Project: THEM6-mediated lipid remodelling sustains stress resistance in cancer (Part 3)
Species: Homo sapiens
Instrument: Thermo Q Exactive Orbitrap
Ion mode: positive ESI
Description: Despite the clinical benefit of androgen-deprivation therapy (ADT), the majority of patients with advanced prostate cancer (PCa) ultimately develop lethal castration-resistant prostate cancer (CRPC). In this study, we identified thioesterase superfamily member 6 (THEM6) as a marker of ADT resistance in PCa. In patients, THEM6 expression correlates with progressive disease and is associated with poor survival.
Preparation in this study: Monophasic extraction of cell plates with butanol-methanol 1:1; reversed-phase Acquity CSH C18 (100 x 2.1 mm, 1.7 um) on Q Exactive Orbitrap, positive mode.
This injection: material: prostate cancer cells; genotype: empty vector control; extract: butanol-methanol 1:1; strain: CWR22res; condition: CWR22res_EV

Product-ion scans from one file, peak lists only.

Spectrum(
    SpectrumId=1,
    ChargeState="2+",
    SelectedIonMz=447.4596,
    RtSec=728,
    data={72.559: 8, 82.486: 8, 130.402: 9, 132.040: 10, 206.241: 10, 222.563: 11, 268.297: 13, 340.319: 13, 341.351: 12, 447.458: 100, 477.349: 14}
)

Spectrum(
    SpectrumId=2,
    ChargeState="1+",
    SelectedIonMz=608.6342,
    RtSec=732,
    data={110.094: 21, 150.907: 20, 268.298: 100, 590.621: 83, 608.627: 78}
)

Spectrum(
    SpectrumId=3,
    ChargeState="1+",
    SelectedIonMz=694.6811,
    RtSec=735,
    data={85.975: 15, 264.267: 100, 282.277: 15, 293.876: 17, 632.628: 65}
)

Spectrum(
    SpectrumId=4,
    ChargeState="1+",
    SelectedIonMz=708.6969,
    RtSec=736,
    data={59.061: 100, 63.003: 14, 88.040: 11, 90.992: 14, 91.095: 10, 120.966: 39, 181.152: 12, 196.064: 12, 215.804: 13, 218.942: 45, 604.577: 16, 637.007: 13}
)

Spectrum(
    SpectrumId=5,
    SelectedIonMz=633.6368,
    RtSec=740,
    data={108.908: 39, 263.186: 41, 264.267: 100, 265.269: 52, 300.799: 36, 327.305: 38, 402.443: 40}
)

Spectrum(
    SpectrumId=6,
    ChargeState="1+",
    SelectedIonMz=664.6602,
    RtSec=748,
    data={185.798: 21, 221.142: 21, 259.754: 22, 264.268: 100, 278.282: 35, 388.122: 22, 646.637: 40}
)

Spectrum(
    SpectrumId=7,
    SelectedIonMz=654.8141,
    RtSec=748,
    data={75.941: 5, 106.067: 6, 135.062: 5, 255.034: 6, 262.906: 100, 321.849: 6, 360.883: 7, 460.124: 7, 599.000: 6, 636.655: 25}
)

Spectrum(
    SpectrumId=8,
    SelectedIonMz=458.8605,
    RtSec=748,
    data={65.997: 4, 143.061: 5, 164.930: 38, 244.895: 16, 262.906: 100, 262.932: 7, 335.207: 5, 374.977: 5}
)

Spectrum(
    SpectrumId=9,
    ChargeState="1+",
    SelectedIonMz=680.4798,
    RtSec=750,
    data={59.027: 18, 107.949: 16, 141.002: 17, 256.956: 18, 280.852: 21, 551.321: 50, 607.392: 100, 663.449: 59}
)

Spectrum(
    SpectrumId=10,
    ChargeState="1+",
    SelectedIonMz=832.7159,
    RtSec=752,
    data={184.073: 100, 832.713: 8}
)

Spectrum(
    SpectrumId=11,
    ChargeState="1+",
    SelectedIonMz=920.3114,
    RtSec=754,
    data={150.829: 71, 239.094: 100, 453.356: 83, 867.402: 78}
)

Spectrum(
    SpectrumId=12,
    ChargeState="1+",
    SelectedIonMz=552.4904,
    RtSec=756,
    data={51.438: 65, 51.470: 56, 72.386: 74, 84.699: 71, 89.789: 66, 101.506: 86, 104.682: 81, 116.183: 69, 186.493: 85, 205.248: 72, 547.506: 100}
)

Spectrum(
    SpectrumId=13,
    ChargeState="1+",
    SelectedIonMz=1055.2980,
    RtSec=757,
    data={91.058: 12, 133.140: 11, 149.044: 13, 221.083: 17, 225.043: 18, 239.094: 56, 240.094: 17, 281.052: 16, 299.060: 81, 300.062: 26, 313.763: 12, 355.068: 100, 356.069: 46, 359.026: 40, 360.028: 22, 399.215: 12, 415.032: 19, 430.087: 26, 706.299: 15}
)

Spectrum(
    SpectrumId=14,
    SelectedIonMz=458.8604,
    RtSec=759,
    data={112.890: 5, 127.001: 5, 143.182: 5, 164.930: 32, 244.894: 13, 262.906: 100, 397.386: 5}
)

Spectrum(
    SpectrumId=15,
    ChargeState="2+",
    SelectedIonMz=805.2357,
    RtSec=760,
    data={118.078: 15, 128.083: 15, 136.722: 16, 184.073: 20, 205.944: 15, 223.063: 42, 271.730: 22, 299.061: 48, 300.061: 24, 341.452: 20, 355.068: 100, 356.072: 29, 371.099: 31, 372.105: 23, 429.090: 27, 628.178: 27, 663.081: 28, 680.538: 23, 845.792: 33, 856.795: 26, 1308.497: 29, 1338.437: 27}
)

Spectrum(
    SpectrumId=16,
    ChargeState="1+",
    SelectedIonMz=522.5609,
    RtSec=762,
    data={63.358: 7, 64.800: 9, 66.950: 7, 67.422: 7, 101.410: 10, 125.179: 9, 128.435: 9, 152.420: 8, 522.558: 100}
)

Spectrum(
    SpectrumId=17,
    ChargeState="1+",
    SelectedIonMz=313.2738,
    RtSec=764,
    data={55.095: 38, 57.240: 41, 91.252: 52, 100.517: 51, 249.560: 56, 313.271: 100}
)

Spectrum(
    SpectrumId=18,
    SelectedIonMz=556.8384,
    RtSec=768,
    data={164.930: 8, 262.906: 100}
)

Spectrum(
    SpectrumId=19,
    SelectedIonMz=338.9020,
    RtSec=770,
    data={142.948: 100}
)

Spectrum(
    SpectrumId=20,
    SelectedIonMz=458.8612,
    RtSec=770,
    data={164.929: 30, 244.897: 13, 262.906: 100, 262.932: 6}
)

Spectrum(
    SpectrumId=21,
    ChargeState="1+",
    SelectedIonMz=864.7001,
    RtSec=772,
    data={62.070: 12, 82.114: 13, 143.190: 15, 177.164: 16, 196.071: 20, 197.080: 100, 381.337: 19, 638.474: 20}
)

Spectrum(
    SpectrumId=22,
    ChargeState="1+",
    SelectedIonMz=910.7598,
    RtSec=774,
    data={167.195: 28, 178.997: 32, 184.073: 100, 244.200: 29, 306.032: 35, 468.840: 36, 711.291: 35, 782.346: 45}
)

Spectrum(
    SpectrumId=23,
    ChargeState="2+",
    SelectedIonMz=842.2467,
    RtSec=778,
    data={126.226: 5, 152.416: 6, 223.063: 22, 225.042: 11, 281.048: 10, 285.011: 18, 296.329: 8, 299.062: 37, 352.812: 9, 355.068: 100, 356.071: 35, 357.069: 23, 359.029: 30, 371.103: 37, 372.103: 11, 373.098: 10, 429.089: 22, 431.086: 9}
)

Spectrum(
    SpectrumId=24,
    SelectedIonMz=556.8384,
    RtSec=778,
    data={164.929: 9, 262.906: 100, 539.039: 4}
)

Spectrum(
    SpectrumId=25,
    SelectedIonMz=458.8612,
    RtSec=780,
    data={164.929: 24, 244.895: 12, 262.906: 100, 444.921: 4}
)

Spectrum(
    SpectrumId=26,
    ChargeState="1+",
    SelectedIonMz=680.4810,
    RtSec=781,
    data={105.942: 20, 199.795: 23, 495.259: 35, 551.325: 63, 563.752: 31, 607.383: 100, 610.028: 26, 663.448: 65}
)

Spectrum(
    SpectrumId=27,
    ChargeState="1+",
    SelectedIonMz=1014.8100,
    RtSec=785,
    data={74.990: 11, 149.130: 12, 151.837: 13, 184.073: 100, 245.931: 12, 272.869: 13, 318.136: 12, 390.921: 11, 524.802: 14, 1014.801: 15}
)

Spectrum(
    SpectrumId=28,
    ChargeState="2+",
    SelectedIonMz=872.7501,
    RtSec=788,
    data={140.448: 8, 184.073: 14, 193.917: 9, 316.520: 12, 382.865: 100, 433.877: 14, 475.208: 14, 480.843: 34, 863.324: 15, 867.289: 19, 1074.741: 17, 1452.881: 22}
)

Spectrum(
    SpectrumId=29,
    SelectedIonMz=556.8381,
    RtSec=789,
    data={164.930: 10, 262.906: 100, 275.705: 4, 304.117: 5, 533.736: 4}
)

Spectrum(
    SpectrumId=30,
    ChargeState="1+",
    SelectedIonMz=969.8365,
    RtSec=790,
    data={130.940: 7, 184.073: 100, 275.089: 7, 304.228: 6, 816.865: 8}
)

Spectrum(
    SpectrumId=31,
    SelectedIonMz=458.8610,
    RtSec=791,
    data={136.971: 4, 164.930: 33, 244.896: 12, 262.906: 100}
)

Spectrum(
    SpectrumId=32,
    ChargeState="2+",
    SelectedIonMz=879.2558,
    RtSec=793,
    data={125.911: 8, 141.777: 10, 143.666: 8, 145.006: 7, 223.063: 26, 224.096: 10, 285.007: 27, 299.060: 56, 301.062: 12, 355.069: 100, 356.067: 26, 359.027: 32, 371.101: 46, 372.101: 13, 414.647: 13, 429.088: 34, 430.087: 21, 491.832: 14, 1198.429: 22}
)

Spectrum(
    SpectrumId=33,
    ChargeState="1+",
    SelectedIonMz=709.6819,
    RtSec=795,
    data={51.250: 70, 54.571: 67, 59.613: 69, 63.792: 67, 74.717: 83, 85.022: 87, 89.575: 69, 113.877: 88, 123.536: 85, 382.093: 100, 391.581: 81}
)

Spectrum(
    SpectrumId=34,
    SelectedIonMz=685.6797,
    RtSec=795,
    data={176.910: 45, 313.273: 87, 314.276: 71, 315.277: 100, 316.282: 64, 318.210: 47, 465.010: 47, 481.228: 53, 650.633: 62}
)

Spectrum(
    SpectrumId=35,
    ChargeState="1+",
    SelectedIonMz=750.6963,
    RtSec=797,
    data={66.955: 17, 80.017: 21, 94.103: 20, 265.803: 21, 302.334: 20, 339.287: 100, 451.412: 58, 715.651: 87}
)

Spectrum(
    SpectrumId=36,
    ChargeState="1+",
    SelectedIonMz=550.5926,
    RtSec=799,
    data={60.407: 9, 79.838: 10, 81.504: 10, 93.827: 10, 100.074: 10, 100.292: 10, 279.914: 12, 550.587: 100}
)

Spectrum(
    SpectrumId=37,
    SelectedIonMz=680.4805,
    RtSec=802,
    data={54.954: 19, 95.941: 17, 230.986: 19, 241.184: 18, 243.945: 19, 495.263: 30, 551.321: 54, 553.482: 23, 607.386: 100, 663.444: 80}
)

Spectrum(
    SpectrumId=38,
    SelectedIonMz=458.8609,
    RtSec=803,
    data={164.930: 29, 244.895: 9, 262.906: 100, 316.057: 4}
)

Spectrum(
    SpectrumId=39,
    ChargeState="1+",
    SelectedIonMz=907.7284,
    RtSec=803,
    data={81.936: 69, 635.051: 100, 643.759: 97, 717.336: 97, 834.661: 97}
)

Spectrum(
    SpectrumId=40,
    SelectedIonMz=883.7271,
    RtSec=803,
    data={81.070: 24, 155.048: 19, 171.879: 21, 197.080: 100, 198.083: 33, 272.828: 27, 291.913: 19, 309.934: 26, 464.383: 20, 619.506: 23, 820.575: 25}
)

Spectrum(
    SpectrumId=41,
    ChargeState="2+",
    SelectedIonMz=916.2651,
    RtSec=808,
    data={184.073: 26, 222.683: 11, 223.062: 18, 285.010: 20, 299.032: 12, 299.062: 57, 349.600: 12, 355.068: 100, 356.067: 36, 356.144: 14, 357.066: 17, 359.028: 36, 371.099: 32, 372.103: 14, 401.247: 13, 429.088: 28, 493.379: 15, 522.696: 15, 527.471: 17, 1078.085: 15, 1224.668: 18, 1365.614: 21}
)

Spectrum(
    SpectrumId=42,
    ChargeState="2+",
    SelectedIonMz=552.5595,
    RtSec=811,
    data={91.295: 7, 216.374: 6, 229.647: 6, 233.778: 7, 268.298: 15, 286.129: 6, 312.288: 16, 415.924: 9, 438.018: 6, 543.552: 10, 552.558: 100, 607.168: 7, 734.928: 6, 815.441: 8, 823.453: 7, 1042.911: 6}
)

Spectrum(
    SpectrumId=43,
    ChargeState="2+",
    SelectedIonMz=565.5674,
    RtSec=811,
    data={79.778: 5, 98.134: 6, 102.622: 6, 114.354: 6, 139.220: 6, 172.397: 6, 249.499: 6, 268.299: 16, 312.289: 15, 319.008: 7, 338.304: 11, 565.560: 100, 740.847: 8}
)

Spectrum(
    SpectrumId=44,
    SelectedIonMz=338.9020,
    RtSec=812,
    data={142.948: 100}
)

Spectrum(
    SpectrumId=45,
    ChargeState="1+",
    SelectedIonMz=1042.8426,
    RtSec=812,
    data={95.130: 4, 109.079: 6, 132.860: 6, 184.073: 100, 477.223: 6}
)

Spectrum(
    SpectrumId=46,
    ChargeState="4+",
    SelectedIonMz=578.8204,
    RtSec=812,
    data={169.307: 7, 176.668: 7, 191.058: 6, 240.626: 8, 249.208: 7, 282.201: 8, 284.887: 16, 285.068: 7, 325.478: 8, 382.864: 100, 434.458: 8, 486.719: 10, 623.253: 11, 752.063: 11, 1346.449: 13, 2145.190: 13}
)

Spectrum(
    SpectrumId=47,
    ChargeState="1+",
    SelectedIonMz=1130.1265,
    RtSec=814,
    data={94.074: 36, 104.067: 44, 185.143: 40, 344.814: 35, 476.015: 40, 605.595: 100, 616.018: 45, 843.572: 52}
)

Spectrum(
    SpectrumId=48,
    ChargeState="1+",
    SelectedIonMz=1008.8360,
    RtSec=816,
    data={75.922: 12, 76.902: 12, 88.066: 13, 113.081: 14, 140.954: 13, 184.072: 100, 263.922: 15, 274.319: 14, 307.937: 17, 308.933: 13, 341.056: 13, 379.751: 14, 531.570: 14, 669.385: 19, 697.882: 18}
)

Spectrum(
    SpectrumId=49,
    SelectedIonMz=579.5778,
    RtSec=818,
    data={72.937: 10, 92.082: 12, 102.041: 12, 148.067: 12, 157.185: 11, 268.299: 31, 338.305: 44, 339.308: 21, 579.575: 100}
)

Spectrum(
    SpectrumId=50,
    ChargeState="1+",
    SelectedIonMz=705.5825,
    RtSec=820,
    data={57.905: 6, 249.773: 6, 457.353: 6, 705.581: 100}
)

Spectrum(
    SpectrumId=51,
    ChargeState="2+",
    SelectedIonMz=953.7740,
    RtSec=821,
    data={223.063: 12, 225.042: 20, 232.421: 13, 233.914: 11, 269.483: 13, 285.008: 35, 299.060: 41, 300.062: 31, 355.068: 100, 356.069: 61, 357.068: 23, 359.028: 60, 360.029: 23, 371.101: 41, 373.095: 17, 407.757: 14, 415.028: 14, 429.086: 39, 430.083: 19, 446.121: 16, 722.610: 18, 762.051: 17}
)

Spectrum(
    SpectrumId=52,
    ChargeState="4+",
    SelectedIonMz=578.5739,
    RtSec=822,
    data={180.398: 4, 196.829: 4, 284.887: 16, 317.196: 5, 364.853: 8, 382.864: 100, 531.188: 7, 569.568: 12, 578.572: 81, 643.571: 7, 779.013: 7, 806.943: 7, 1255.439: 8, 2083.548: 8}
)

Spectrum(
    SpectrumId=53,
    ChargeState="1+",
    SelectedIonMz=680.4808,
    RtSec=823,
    data={69.014: 20, 110.969: 18, 118.962: 19, 216.017: 20, 495.266: 35, 526.849: 24, 551.326: 65, 607.388: 100, 663.446: 91}
)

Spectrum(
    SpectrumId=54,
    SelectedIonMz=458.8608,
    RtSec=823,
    data={164.929: 33, 200.876: 4, 244.896: 12, 262.906: 100, 452.978: 5}
)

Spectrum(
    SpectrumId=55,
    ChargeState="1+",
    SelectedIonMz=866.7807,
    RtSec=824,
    data={114.979: 22, 129.122: 26, 144.106: 30, 238.941: 23, 549.483: 28, 551.494: 40, 577.512: 100, 632.913: 28, 640.383: 31}
)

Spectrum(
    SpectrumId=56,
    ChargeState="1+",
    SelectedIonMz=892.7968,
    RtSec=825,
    data={91.895: 23, 302.089: 27, 335.015: 26, 476.980: 27, 501.902: 33, 508.127: 27, 577.514: 100, 638.257: 30, 834.726: 31}
)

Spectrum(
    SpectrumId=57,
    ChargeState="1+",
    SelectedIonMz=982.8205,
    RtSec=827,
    data={77.065: 10, 119.833: 11, 184.073: 100, 212.866: 13, 300.910: 11, 483.420: 13, 500.245: 15}
)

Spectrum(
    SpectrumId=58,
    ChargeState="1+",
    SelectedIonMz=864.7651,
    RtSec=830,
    data={83.074: 69, 516.897: 85, 548.093: 89, 551.492: 100}
)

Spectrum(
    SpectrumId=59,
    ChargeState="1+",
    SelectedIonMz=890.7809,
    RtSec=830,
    data={71.024: 28, 127.030: 36, 149.812: 36, 157.146: 34, 269.993: 41, 445.524: 39, 466.059: 46, 577.514: 100}
)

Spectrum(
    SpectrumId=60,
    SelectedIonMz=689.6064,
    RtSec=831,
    data={69.979: 13, 85.917: 14, 369.352: 75, 370.353: 100, 532.395: 16, 563.329: 19, 614.981: 20}
)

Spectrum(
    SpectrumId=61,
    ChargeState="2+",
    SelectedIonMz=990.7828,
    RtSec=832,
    data={137.758: 12, 147.622: 14, 204.468: 16, 223.695: 19, 233.626: 17, 299.061: 51, 300.060: 25, 355.068: 100, 356.073: 29, 357.067: 26, 359.027: 33, 360.033: 22, 371.097: 23, 429.086: 33, 456.734: 21, 478.557: 22, 580.319: 25, 798.772: 26, 1448.665: 34}
)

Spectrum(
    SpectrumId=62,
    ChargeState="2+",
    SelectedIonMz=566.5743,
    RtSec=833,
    data={97.473: 7, 115.439: 7, 142.346: 8, 176.509: 8, 207.526: 8, 240.674: 7, 243.593: 8, 268.297: 16, 312.287: 17, 415.923: 13, 529.504: 9, 553.037: 9, 557.568: 10, 566.573: 100, 602.077: 9, 743.685: 10, 828.539: 9}
)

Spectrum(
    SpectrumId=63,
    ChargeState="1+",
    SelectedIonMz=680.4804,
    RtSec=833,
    data={224.877: 17, 266.005: 14, 495.261: 18, 551.323: 67, 607.393: 96, 663.454: 100}
)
